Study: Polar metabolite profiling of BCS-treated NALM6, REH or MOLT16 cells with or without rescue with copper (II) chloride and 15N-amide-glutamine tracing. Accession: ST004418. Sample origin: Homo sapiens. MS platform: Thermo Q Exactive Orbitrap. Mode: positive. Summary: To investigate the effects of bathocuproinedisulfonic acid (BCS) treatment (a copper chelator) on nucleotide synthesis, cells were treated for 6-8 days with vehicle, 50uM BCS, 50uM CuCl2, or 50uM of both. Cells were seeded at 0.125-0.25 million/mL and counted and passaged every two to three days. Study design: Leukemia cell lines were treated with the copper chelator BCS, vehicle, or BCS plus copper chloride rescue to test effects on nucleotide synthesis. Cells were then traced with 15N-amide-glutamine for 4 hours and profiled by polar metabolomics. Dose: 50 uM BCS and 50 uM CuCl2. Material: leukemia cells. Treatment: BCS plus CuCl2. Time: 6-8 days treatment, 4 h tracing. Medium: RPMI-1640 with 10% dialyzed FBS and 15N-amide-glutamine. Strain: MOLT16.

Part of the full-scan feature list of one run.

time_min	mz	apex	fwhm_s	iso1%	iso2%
10.30	129.018	6.0e5	12	-	-
10.30	410.072	6.0e5	15	-	-
10.30	319.076	6.0e5	16	-	-
10.30	233.076	5.6e5	19	-	-
10.30	308.097	5.5e5	28	-	-
10.30	427.086	5.2e5	12	-	-
10.30	248.076	4.9e5	25	-	-
10.30	160.061	4.6e5	19	-	-
10.30	445.097	4.4e5	12	-	-
10.30	277.115	4.3e5	21	-	-
10.30	358.097	4.1e5	19	-	-
10.30	420.097	4.1e5	12	-	-
10.30	318.080	4.0e5	22	-	-
10.30	351.102	4.0e5	25	-	-
10.30	155.045	3.6e5	18	-	-
10.30	254.086	3.5e5	24	-	-
10.30	185.056	3.5e5	18	-	-
10.30	286.055	3.4e5	18	-	-
10.30	444.043	3.4e5	10	-	-
10.30	176.056	3.4e5	18	-	-
10.30	147.029	3.2e5	22	-	-
10.30	301.065	3.2e5	16	-	-
10.30	126.019	3.2e5	16	-	-
10.30	366.082	3.1e5	23	-	-
10.30	415.079	3.0e5	19	-	-
10.30	262.102	3.0e5	24	-	-
10.30	217.082	2.9e5	13	-	-
10.30	356.128	2.9e5	19	-	-
10.30	231.061	2.8e5	23	-	-
10.30	295.112	2.7e5	19	-	-
10.30	297.100	2.6e5	16	-	-
10.30	289.066	2.6e5	16	-	-
10.30	215.055	2.5e5	15	-	-
10.30	259.055	2.5e5	15	-	-
10.30	292.065	2.5e5	18	-	-
10.30	268.102	2.5e5	25	-	-
10.30	249.071	2.3e5	25	-	-
10.30	282.081	2.3e5	18	-	-
10.30	312.091	2.3e5	28	-	-
10.30	307.065	2.2e5	18	-	-
10.30	256.030	2.2e5	18	-	-
10.30	197.056	2.0e5	22	-	-
10.30	467.009	2.0e5	15	-	-
10.30	378.102	1.9e5	23	-	-
10.30	172.061	1.9e5	26	-	-
10.30	285.093	1.8e5	43	-	-
10.30	167.045	1.8e5	15	-	-
10.30	213.087	1.7e5	29	-	-
10.30	272.076	1.6e5	19	-	-
10.30	289.054	1.6e5	12	-	-
10.30	245.065	1.6e5	26	-	-
10.30	491.090	1.6e5	21	-	-
10.30	103.039	1.5e5	22	-	-
10.30	125.076	1.5e5	25	-	-
10.30	342.102	1.5e5	52	-	-
10.30	170.118	1.4e5	51	-	-
10.33	149.082	6.8e5	15	-	-
10.33	99.055	5.4e5	18	-	-
10.33	72.068	3.3e5	15	-	-
10.33	128.071	1.5e5	16	-	-
10.33	177.066	1.5e5	34	-	-
10.35	215.016	6.6e5	13	-	-
10.35	234.060	5.4e5	21	-	-
10.35	344.057	4.8e5	19	-	-
10.35	306.081	4.5e5	15	-	-
10.35	211.045	4.4e5	16	-	-
10.35	277.138	3.8e5	9	-	-
10.35	352.086	3.8e5	26	-	-
10.35	349.086	3.8e5	22	-	-
10.35	290.086	3.6e5	22	-	-
10.35	274.055	3.0e5	21	-	-
10.35	193.035	3.0e5	12	-	-
10.35	379.097	2.7e5	15	-	-
10.35	113.023	2.6e5	22	-	-
10.35	277.066	2.3e5	13	-	-
10.35	188.056	2.2e5	21	-	-
10.35	316.065	2.2e5	21	-	-
10.35	469.129	2.0e5	23	-	-
10.35	200.056	1.9e5	23	-	-
10.35	473.031	1.9e5	16	-	-
10.35	143.045	1.8e5	16	-	-
10.35	155.129	1.7e5	18	-	-
10.35	118.050	1.7e5	23	-	-
10.35	414.059	1.7e5	12	-	-
10.35	136.112	1.7e5	53	-	-
10.35	192.042	1.5e5	12	-	-
10.35	275.075	1.5e5	25	-	-
10.35	415.028	1.3e5	13	-	-
10.38	206.066	8.5e5	21	-	-
10.38	225.072	5.2e5	18	-	-
10.38	338.118	5.0e5	15	-	-
10.38	232.042	4.8e5	15	-	-
10.38	173.056	4.6e5	21	-	-
10.38	323.079	4.4e5	15	-	-
10.38	216.050	4.2e5	16	-	-
10.38	285.071	3.8e5	21	-	-
10.38	189.051	3.6e5	23	-	-
10.38	144.029	3.3e5	16	-	-
10.38	249.000	3.3e5	15	-	-
10.38	376.097	3.3e5	13	-	-
10.38	242.066	3.1e5	19	-	-
10.38	154.050	2.9e5	85	-	-
10.38	190.071	2.7e5	23	-	-
10.38	305.049	2.4e5	18	-	-
10.38	323.059	2.1e5	19	-	-
10.38	222.061	2.0e5	19	-	-
10.38	433.108	2.0e5	12	-	-
10.38	277.074	1.9e5	10	-	-
10.38	261.060	1.8e5	28	-	-
10.38	153.066	1.6e5	43	-	-
10.38	348.091	1.6e5	10	-	-
10.38	172.024	1.5e5	21	-	-
10.38	212.056	1.5e5	21	-	-
10.38	394.096	1.5e5	12	-	-
10.38	396.112	1.3e5	25	-	-
10.38	322.095	1.3e5	19	-	-
10.38	409.107	1.2e5	12	-	-
10.40	142.098	4.4e5	19	-	-
10.40	167.129	2.3e5	21	-	-
10.40	152.118	1.9e5	19	-	-
10.40	169.109	1.9e5	18	-	-
10.40	150.103	1.8e5	22	-	-
10.40	88.022	1.6e5	558	-	-
10.40	144.077	1.5e5	19	-	-
10.40	114.103	1.5e5	19	-	-
10.40	131.082	1.4e5	22	-	-
10.40	255.043	1.2e5	18	-	-
10.40	192.125	1.0e5	13	-	-
10.42	110.057	1.9e5	25	-	-
10.42	141.041	1.8e5	7	-	-
10.42	152.082	1.6e5	27	-	-
10.42	103.058	1.3e5	22	-	-
10.42	441.035	1.2e5	16	-	-
10.42	143.082	9.6e4	24	-	-
10.45	368.081	9.2e5	18	-	-
10.45	244.045	8.4e5	9	-	-
10.45	112.039	8.4e5	38	-	-
10.45	171.113	8.0e5	28	-	-
10.45	307.076	7.6e5	10	-	-
10.45	288.070	7.1e5	9	-	-
10.45	158.045	6.9e5	7	-	-
10.45	221.077	6.6e5	22	-	-
10.45	186.040	6.0e5	7	-	-
10.45	273.071	6.0e5	6	-	-
10.45	209.077	5.6e5	22	-	-
10.45	246.985	5.3e5	7	-	-
10.45	247.055	4.7e5	12	-	-
10.45	363.054	4.6e5	10	-	-
10.45	258.060	4.3e5	26	-	-
10.45	141.018	4.2e5	15	-	-
10.45	351.074	4.2e5	13	-	-
10.45	140.034	3.6e5	16	-	-
10.45	164.009	3.6e5	18	-	-
10.45	444.078	3.5e5	7	-	-
10.45	248.123	3.1e5	6	-	-
10.45	415.118	2.8e5	6	-	-
10.45	186.063	2.7e5	10	-	-
10.45	394.107	2.7e5	6	-	-
10.45	169.013	2.7e5	6	-	-
10.45	90.055	2.7e5	29	-	-
10.45	162.040	2.5e5	25	-	-
10.45	182.045	1.6e5	21	-	-
10.45	283.044	1.6e5	9	-	-
10.45	250.055	1.2e5	27	-	-
10.45	350.118	1.1e5	12	-	-
10.47	426.068	1.5e5	12	-	-
10.47	233.015	1.3e5	15	-	-
10.47	236.124	1.2e5	16	-	-
10.50	153.114	4.7e5	24	-	-
10.50	166.098	1.6e5	19	-	-
10.52	102.128	2.3e5	12	-	-
10.52	161.082	2.2e5	12	-	-
10.52	181.109	2.1e5	29	-	-
10.52	115.123	2.0e5	9	-	-
10.52	251.185	1.6e5	9	-	-
10.52	134.118	1.1e5	18	-	-
10.55	137.082	8.5e5	9	-	-
10.55	115.050	1.3e5	12	-	-
10.55	367.003	1.0e5	53	-	-
10.57	149.082	5.1e5	10	-	-
10.57	136.087	1.6e5	9	-	-
10.57	149.095	9.1e4	10	-	-
10.57	98.067	8.2e4	10	-	-
10.60	264.071	7.2e5	7	-	-
10.60	371.128	5.5e5	7	-	-
10.60	201.051	5.3e5	7	-	-
10.60	333.104	3.8e5	9	-	-
10.60	359.069	3.3e5	9	-	-
10.60	246.060	2.8e5	7	-	-
10.60	209.003	2.8e5	24	-	-
10.60	354.101	2.7e5	16	-	-
10.60	375.088	2.3e5	9	-	-
10.60	475.094	2.2e5	18	35	-
10.60	439.019	2.2e5	9	-	-
10.60	461.015	1.8e5	10	-	-
10.60	171.040	1.8e5	25	-	-
10.60	333.064	1.5e5	15	-	-
10.60	182.045	1.4e5	12	-	-
10.60	301.052	1.4e5	7	-	-
10.60	183.040	1.4e5	7	-	-
